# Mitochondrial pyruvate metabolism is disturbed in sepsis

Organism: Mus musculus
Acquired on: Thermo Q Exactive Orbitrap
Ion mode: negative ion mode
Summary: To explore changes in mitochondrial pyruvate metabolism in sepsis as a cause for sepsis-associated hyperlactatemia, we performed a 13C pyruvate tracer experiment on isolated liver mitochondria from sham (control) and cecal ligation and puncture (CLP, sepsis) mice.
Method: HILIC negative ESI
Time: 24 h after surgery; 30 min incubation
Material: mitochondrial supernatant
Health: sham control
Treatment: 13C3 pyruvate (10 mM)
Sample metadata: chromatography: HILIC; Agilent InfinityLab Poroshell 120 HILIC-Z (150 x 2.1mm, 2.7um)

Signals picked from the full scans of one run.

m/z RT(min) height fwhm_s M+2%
158.082 13.99 3.5e6 107 -
252.123 13.99 9.6e5 51 -
210.040 13.99 5.0e5 25 -
242.176 14.01 6.2e5 79 -
117.044 14.03 4.5e5 28 -
223.085 14.04 3.7e5 42 -
279.045 14.04 3.7e5 23 -
206.118 14.07 3.8e5 63 -
129.019 14.07 7.5e6 29 -
197.043 14.07 3.8e6 31 -
129.092 14.07 1.2e6 54 -
211.028 14.08 3.4e5 26 -
263.212 14.09 3.7e5 104 -
253.069 14.10 4.2e5 21 -
215.017 14.10 3.0e5 26 -
254.103 14.11 3.1e6 44 -
214.181 14.13 7.0e6 163 -
341.243 14.15 1.5e6 118 -
270.097 14.15 5.6e5 38 -
182.118 14.18 7.4e5 118 -
272.149 14.18 3.2e5 93 -
286.165 14.19 8.2e5 141 -
342.246 14.19 3.4e5 87 -
132.038 14.20 4.0e5 38 -
131.035 14.23 7.0e6 48 -
161.046 14.23 4.3e6 838 -
225.113 14.23 3.3e5 60 -
163.025 14.23 3.1e5 48 -
130.087 14.27 7.4e5 80 -
188.056 14.31 4.2e6 21 -
149.009 14.31 5.4e5 29 -
270.134 14.33 7.2e5 35 -
189.060 14.34 3.4e5 16 -
96.960 14.36 6.9e6 39 -
260.149 14.36 6.6e5 164 -
216.909 14.37 3.4e5 14 -
264.963 14.42 3.4e5 25 -
227.017 14.47 4.4e5 27 -
243.050 14.47 4.0e5 19 -
155.035 14.47 3.7e5 5 -
166.996 14.48 2.7e6 27 -
244.939 14.48 8.5e5 25 -
118.999 14.48 7.7e5 28 -
248.998 14.48 3.9e5 26 -
175.025 14.48 3.0e5 50 -
299.920 14.49 3.7e5 16 -
200.949 14.51 3.3e5 24 -
201.077 14.55 1.0e6 33 -
276.965 14.55 3.3e5 15 -
124.040 14.59 6.7e5 67 -
191.020 14.59 5.2e5 45 -
254.139 14.61 4.1e5 99 -
189.040 14.62 3.1e5 21 -
147.030 14.65 2.8e6 13 -
141.056 14.65 2.6e6 108 -
131.071 14.65 1.2e6 67 -
133.014 14.66 6.5e6 23 -
173.009 14.68 5.0e5 28 -
98.956 14.68 3.2e5 41 -
146.054 14.73 3.3e5 29 -
155.035 14.74 3.5e5 16 -
159.066 14.75 2.2e6 62 -
188.913 14.75 4.1e5 25 -
226.144 14.76 3.4e6 119 -
113.061 14.76 1.4e6 45 -
156.067 14.76 1.2e6 44 -
116.983 14.76 5.5e5 28 -
171.911 14.76 4.0e5 34 -
153.056 14.78 1.4e6 205 -
284.110 14.78 5.9e5 57 -
240.124 14.79 7.5e5 57 -
174.085 14.79 5.2e5 47 -
170.991 14.80 8.2e5 34 -
173.082 14.86 5.8e6 64 -
200.129 14.86 2.1e6 78 -
440.049 14.86 7.8e5 20 -
227.148 14.86 4.3e5 107 -
145.051 14.88 4.7e6 34 -
147.030 14.88 2.0e6 8 -
181.045 14.89 2.8e6 16 -
141.019 14.90 4.4e6 3 -
171.030 14.90 3.1e5 3 -
442.047 14.91 3.6e5 19 -
216.087 14.93 3.6e5 87 -
224.056 14.94 3.3e6 29 -
97.029 14.94 2.5e6 27 -
196.954 14.94 3.2e5 20 -
71.014 14.96 7.9e5 49 -
237.074 14.96 4.6e5 39 -
130.944 14.97 9.6e6 13 -
145.087 14.97 6.0e6 13 -
112.085 14.98 7.5e5 38 -
141.019 14.99 3.9e6 2 -
171.030 14.99 3.1e5 3 -
111.082 15.01 9.1e6 42 -
147.030 15.02 1.8e6 3 -
174.908 15.02 3.2e5 55 -
257.102 15.04 4.1e5 20 -
141.019 15.06 3.6e6 2 -
176.101 15.06 1.2e6 41 -
205.035 15.08 2.1e6 23 -
250.108 15.08 4.5e5 44 -
147.030 15.09 1.8e6 5 -
176.909 15.09 4.8e5 122 -
158.893 15.09 3.7e5 53 -
103.040 15.12 6.2e6 232 -
177.040 15.13 1.4e6 35 -
180.067 15.13 5.5e5 52 -
257.103 15.13 4.8e5 17 -
167.035 15.13 4.6e5 33 -
227.090 15.13 4.5e5 33 -
244.118 15.13 3.5e5 62 -
144.045 15.15 3.3e5 59 -
185.009 15.16 8.3e5 25 -
140.035 15.21 7.4e5 31 -
236.129 15.21 3.4e5 87 -
228.123 15.27 2.6e6 35 -
272.113 15.27 1.7e6 35 -
147.030 15.27 1.7e6 4 -
240.160 15.27 8.8e5 63 -
300.180 15.29 1.2e6 65 -
208.134 15.31 3.0e6 105 -
244.155 15.36 6.5e5 214 -
219.051 15.36 5.9e5 44 -
200.093 15.37 3.3e6 44 -
186.113 15.37 1.9e6 99 -
147.030 15.37 1.6e6 9 -
185.082 15.37 9.5e5 181 -
182.988 15.37 4.1e5 59 -
209.137 15.37 4.0e5 73 -
165.019 15.38 4.9e5 28 -
284.149 15.42 3.3e5 78 -
239.079 15.47 3.2e5 8 -
147.030 15.47 1.2e6 15 -
229.127 15.48 3.1e5 34 -
125.061 15.50 3.0e6 38 -
127.076 15.52 1.9e6 123 -
143.035 15.62 8.5e6 32 -
99.045 15.67 1.7e6 34 -
170.119 15.68 3.0e6 130 -
280.158 15.68 9.3e5 34 -
136.077 15.68 7.8e5 157 -
286.238 15.68 6.7e5 59 -
273.181 15.69 4.1e5 54 -
226.072 15.77 2.4e6 31 -
121.029 15.83 4.2e6 70 -
161.009 15.83 3.9e5 22 -
173.009 15.88 3.3e6 22 -
147.030 15.88 1.2e6 51 -
99.082 15.92 8.6e5 53 -
156.103 15.98 6.6e6 246 -
101.061 15.98 8.0e5 63 -
100.934 16.04 7.4e6 4 -
172.098 16.19 8.7e6 43 -
100.934 16.19 7.9e6 11 -
352.156 16.19 2.6e6 389 -
154.087 16.19 2.3e6 108 -
116.921 16.20 3.3e6 13 -
131.071 16.20 2.0e6 49 -
173.101 16.23 7.7e5 37 -
116.921 16.24 3.2e6 5 -
128.108 16.24 3.6e5 41 -
353.160 16.30 3.6e5 268 -
175.061 16.33 5.0e6 5 -
100.934 16.36 7.5e6 8 -
116.921 16.40 3.2e6 5 -
271.202 16.40 3.8e5 76 -
175.061 16.41 7.4e6 5 -
175.061 16.48 8.8e6 19 1
270.134 16.48 3.0e6 59 -
239.089 16.48 6.0e5 40 -
198.113 16.51 1.7e6 72 -
300.107 16.52 4.6e5 36 -
288.180 16.54 3.2e6 104 -
100.934 16.56 7.7e6 6 -
151.040 16.56 6.2e5 397 -
111.082 16.57 5.5e6 42 -
369.274 16.60 5.2e5 55 -
191.020 16.62 5.5e6 45 -
147.030 16.62 1.0e6 8 -
112.085 16.62 4.9e5 37 -
225.132 16.62 4.4e5 44 -
97.029 16.65 1.0e6 42 -
115.040 16.67 5.5e6 132 -
224.129 16.67 3.3e6 46 -
260.105 16.67 4.7e5 41 -
100.934 16.68 7.7e6 15 -
158.090 16.68 1.7e6 58 -
139.076 16.68 4.7e5 65 -
241.105 16.77 6.9e5 42 -
258.134 16.78 2.0e6 47 -
125.024 16.80 8.6e5 65 -
159.030 16.81 9.1e6 35 -
147.030 16.81 9.3e5 6 -
160.033 16.84 5.8e5 34 -
100.934 16.85 7.0e6 3 -
147.030 16.89 1.1e6 17 -
129.056 16.98 7.7e6 17 -
144.067 16.98 5.1e6 9 -
100.934 17.02 7.9e6 12 -
